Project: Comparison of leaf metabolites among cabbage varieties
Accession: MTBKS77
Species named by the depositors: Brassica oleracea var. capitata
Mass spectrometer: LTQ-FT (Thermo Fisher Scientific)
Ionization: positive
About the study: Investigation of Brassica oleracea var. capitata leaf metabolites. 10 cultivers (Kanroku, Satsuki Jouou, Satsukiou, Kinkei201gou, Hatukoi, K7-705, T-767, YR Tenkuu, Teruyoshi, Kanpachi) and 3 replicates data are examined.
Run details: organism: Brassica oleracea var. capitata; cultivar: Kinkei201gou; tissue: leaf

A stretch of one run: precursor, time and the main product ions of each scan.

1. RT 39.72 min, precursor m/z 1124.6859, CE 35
tall (> 40 %) | 1066.6213, 1065.6292
medium (10–40 %) | 1106.6184, 1105.6378
short (≤ 10 %) | 1096.5863, 1095.6261, 1067.6279, 1062.6953, 1038.7217, 1037.7836, 995.6166, 994.5690, 899.5537, 898.4569, 864.6105, 863.4740

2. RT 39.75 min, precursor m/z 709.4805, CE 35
tall (> 40 %) | 597.6242
medium (10–40 %) | 597.0020
short (≤ 10 %) | 691.4819, 690.4538, 611.5578, 595.6064, 579.2327, 561.4711, 541.5690, 523.5628, 467.2376, 405.3493, 337.2585

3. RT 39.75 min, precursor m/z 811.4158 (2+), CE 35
tall (> 40 %) | 736.6159
medium (10–40 %) | 1165.5620, 1164.5217, 793.4053, 788.0836, 737.5128, 722.7412, 680.4852, 679.8411
short (≤ 10 %) | 1223.5549, 1222.5671, 1221.6056, 1166.5377, 1066.4957, 1065.5031, 995.5305, 994.4881, 801.8321, 788.8874, 728.5094, 727.6282, 723.5554, 666.6138, 665.8503, 626.2917, 538.2136, 456.2676, 439.1966

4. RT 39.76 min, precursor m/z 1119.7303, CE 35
tall (> 40 %) | 1091.6187, 1062.1194, 1049.3306, 990.8604, 972.2909, 947.6738, 722.3584, 602.5356
medium (10–40 %) | 1092.6621, 1055.7733, 1013.5938, 967.4692, 906.9250

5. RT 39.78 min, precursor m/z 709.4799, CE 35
tall (> 40 %) | 597.5234
short (≤ 10 %) | 691.7068, 691.0827, 673.4957, 629.3815, 615.7560, 614.5970, 611.6268, 596.3783, 579.4756, 578.1580, 541.4395, 525.2583, 523.7030, 522.9404, 503.5477, 499.6544, 485.3446, 313.3668

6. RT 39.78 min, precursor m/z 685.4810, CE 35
tall (> 40 %) | 573.4186
medium (10–40 %) | 667.5186, 587.6108, 409.2258
short (≤ 10 %) | 654.0971, 641.0574, 627.1723, 605.2668, 600.0048, 583.2614, 522.2835, 520.2243, 513.0807, 511.0968, 502.9943, 485.4063, 481.3810, 473.3627, 430.2945, 429.4180, 428.3093, 407.0587, 405.4829, 355.0657, 315.2723, 299.3298, 288.9988, 273.0498

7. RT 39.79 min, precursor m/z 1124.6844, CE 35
tall (> 40 %) | 1066.6682, 1065.6449
medium (10–40 %) | 1106.6183, 1105.6582
short (≤ 10 %) | 1096.6410, 1095.6351, 1067.5903, 1062.7227, 1061.7758, 1038.6667, 1037.6897, 995.6893, 994.5554, 949.6799, 899.6847, 898.7073, 864.5414, 863.5308

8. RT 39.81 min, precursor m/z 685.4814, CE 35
tall (> 40 %) | 667.4094, 587.5822, 573.5411, 317.2972
medium (10–40 %) | 594.8944, 569.3996, 499.4932, 475.5319, 413.3464, 340.9595, 313.2364, 261.2921
short (≤ 10 %) | 626.5026, 605.1014, 601.2123, 583.3162, 580.9521, 572.2294, 565.1402, 523.2380, 472.2652, 435.2288, 429.8112, 428.3164, 423.3096, 408.2587, 405.2265, 300.1540

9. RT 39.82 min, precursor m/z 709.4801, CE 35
tall (> 40 %) | 597.4748
medium (10–40 %) | 596.6701
short (≤ 10 %) | 691.2562, 629.5519, 611.5092, 595.6063, 579.6080, 561.6041, 541.2255, 317.0902

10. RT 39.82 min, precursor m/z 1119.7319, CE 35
tall (> 40 %) | 1075.8628, 958.5488, 837.5469, 796.2915
medium (10–40 %) | 1091.8842, 1088.2328, 1073.7910, 1047.9053, 1013.9071, 914.4459, 878.1951, 828.3422, 790.4504, 781.0494, 586.7151, 543.4796
short (≤ 10 %) | 859.7363

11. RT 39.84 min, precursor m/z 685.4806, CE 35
tall (> 40 %) | 573.4102
medium (10–40 %) | 667.5391, 633.3061, 587.3682, 475.4291, 317.3290
short (≤ 10 %) | 668.4798, 653.4550, 628.6703, 585.7429, 572.7816, 571.5864, 555.6216, 527.5754, 511.0941, 491.4020, 483.2256, 476.3531, 446.9791, 429.8671, 414.9774, 407.4617, 403.2352, 389.3793, 370.9179, 356.2969, 331.3181, 305.0760

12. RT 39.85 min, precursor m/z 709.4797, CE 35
tall (> 40 %) | 597.4954
short (≤ 10 %) | 694.8504, 691.4680, 611.4437, 596.4722, 595.7869, 561.5145, 541.5411, 471.1580, 441.3453, 317.2192

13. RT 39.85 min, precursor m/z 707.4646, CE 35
tall (> 40 %) | 595.5544
short (≤ 10 %) | 689.3839, 675.6404, 613.4839, 609.3751, 594.7557, 587.4001, 577.6046, 573.4847, 559.4867, 551.6153, 539.4039, 521.3053, 515.1227, 447.3087, 429.2169, 369.1389, 335.2168, 333.3820, 301.2476, 279.0174, 225.8641

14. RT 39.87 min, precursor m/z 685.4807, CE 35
tall (> 40 %) | 587.4301, 573.3630, 428.9686
medium (10–40 %) | 657.5120, 654.4731, 641.1854, 543.5799, 531.6541, 530.2619, 475.3715, 473.1819, 346.9448, 337.4198, 315.0548, 270.9014
short (≤ 10 %) | 667.3792, 652.6116, 611.1185, 579.3094, 489.5555, 485.1836, 477.6689, 476.4573, 421.2300, 404.3652, 295.9252, 264.0718, 243.0802

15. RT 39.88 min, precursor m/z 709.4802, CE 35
tall (> 40 %) | 597.4967
medium (10–40 %) | 596.6559
short (≤ 10 %) | 691.4578, 611.4446, 579.5726, 523.4463

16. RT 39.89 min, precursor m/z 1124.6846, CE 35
tall (> 40 %) | 1066.6167, 1065.6125
medium (10–40 %) | 1106.6428, 1105.6812
short (≤ 10 %) | 1096.6215, 1095.6481, 1067.6106, 1062.8368, 1061.8716, 1038.7537, 1037.6107, 995.6482, 994.5720, 949.6245, 899.6012, 898.5905, 864.6246, 863.4258

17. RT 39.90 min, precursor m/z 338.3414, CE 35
tall (> 40 %) | 321.2163
short (≤ 10 %) | 268.3304, 254.2770, 251.2458, 247.3039, 237.1831, 226.1640, 223.2718, 212.2484, 209.1917, 207.2293, 205.1867, 193.1806, 184.2167, 181.1132, 179.1935, 177.1609, 167.1579, 151.1421, 139.1642, 137.1682, 121.0561

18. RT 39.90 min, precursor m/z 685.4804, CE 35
tall (> 40 %) | 573.4895
medium (10–40 %) | 653.3165, 587.3452, 317.3707
short (≤ 10 %) | 667.5760, 649.8270, 638.8253, 625.2162, 569.6622, 556.9343, 513.1581, 473.4398, 428.9898, 424.9816, 405.3052, 404.1485, 402.9927, 393.2490, 386.8792, 350.3745, 342.0683, 299.0741, 277.2990, 209.2376

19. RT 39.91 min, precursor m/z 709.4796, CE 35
tall (> 40 %) | 597.4743
medium (10–40 %) | 596.5353
short (≤ 10 %) | 691.5618, 690.4193, 614.5162, 611.3441, 599.1682, 579.4759, 523.5110, 491.2554, 453.3998

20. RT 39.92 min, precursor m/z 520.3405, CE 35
tall (> 40 %) | 502.3036, 184.1122

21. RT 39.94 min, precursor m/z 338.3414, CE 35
tall (> 40 %) | 321.2654, 303.3129
short (≤ 10 %) | 296.3247, 240.3029, 237.1953, 223.2626, 212.2490, 209.1566, 207.2542, 205.2010, 198.1294, 195.1557, 184.2268, 181.1706, 177.1583, 170.2046, 165.1567, 156.0821, 153.1319, 149.1812, 142.1676, 139.1474, 135.1638, 127.9972, 121.1360, 111.1378

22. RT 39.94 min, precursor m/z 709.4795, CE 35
tall (> 40 %) | 597.4819
medium (10–40 %) | 596.6561
short (≤ 10 %) | 615.5317, 614.6795, 611.5041, 610.6918, 595.5775, 579.3825, 561.6399, 539.5897, 523.5760, 505.2331, 317.2257

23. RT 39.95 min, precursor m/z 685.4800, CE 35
tall (> 40 %) | 573.3766
medium (10–40 %) | 667.2924, 611.5120, 587.3882, 471.2563, 456.1519
short (≤ 10 %) | 668.6179, 546.4355, 529.3442, 523.1998, 503.3217, 483.7367, 474.8448, 442.3270, 428.7208, 405.2521, 403.1297, 395.3387, 349.0439, 313.6852, 237.1013

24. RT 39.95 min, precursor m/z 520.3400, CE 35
tall (> 40 %) | 502.3242
medium (10–40 %) | 184.1432

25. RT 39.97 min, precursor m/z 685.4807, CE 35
tall (> 40 %) | 587.4619, 573.3882
medium (10–40 %) | 667.3852, 638.8881, 605.6199, 476.5297, 446.0868, 405.1028, 401.1128, 335.3340, 331.3442
short (≤ 10 %) | 641.3036, 635.5603, 555.6161, 531.9843, 526.4211, 517.4905, 473.4268, 415.1670, 403.0683, 353.0665, 319.3705, 316.7292, 278.1631, 260.9608, 195.0686

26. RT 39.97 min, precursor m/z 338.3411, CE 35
tall (> 40 %) | 321.3211, 303.3787
short (≤ 10 %) | 282.2408, 268.2904, 240.2691, 237.2332, 226.2677, 223.2212, 221.2597, 209.2043, 207.1220, 195.1982, 193.2471, 177.1437, 153.1571, 149.1741, 142.1454, 139.1553, 135.1202, 128.1496, 125.0821

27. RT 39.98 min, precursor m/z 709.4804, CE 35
tall (> 40 %) | 597.3683
short (≤ 10 %) | 691.2670, 611.4467, 579.4268, 317.3632

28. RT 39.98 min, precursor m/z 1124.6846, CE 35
tall (> 40 %) | 1066.6465, 1065.7036
medium (10–40 %) | 1106.6410, 1105.6570
short (≤ 10 %) | 1096.6779, 1095.5856, 1062.7119, 1061.6917, 1038.6873, 1037.6572, 995.7217, 994.6187, 949.7463, 948.6885, 899.5979, 898.6096, 864.5983, 863.4908

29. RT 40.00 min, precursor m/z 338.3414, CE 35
tall (> 40 %) | 321.2587, 303.2577
short (≤ 10 %) | 282.1853, 268.2494, 265.2269, 254.2835, 251.2321, 240.2177, 237.1707, 233.2440, 223.2192, 221.1770, 209.2609, 198.2260, 195.1411, 191.1492, 181.2026, 177.1393, 170.1730, 167.1530, 156.1925, 151.1111, 135.1248, 125.1604, 107.0960, 97.1241

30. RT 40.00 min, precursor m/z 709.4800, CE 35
tall (> 40 %) | 597.4580
short (≤ 10 %) | 691.3773, 611.4322, 595.7310, 579.5043, 561.5391, 453.4374, 317.2508
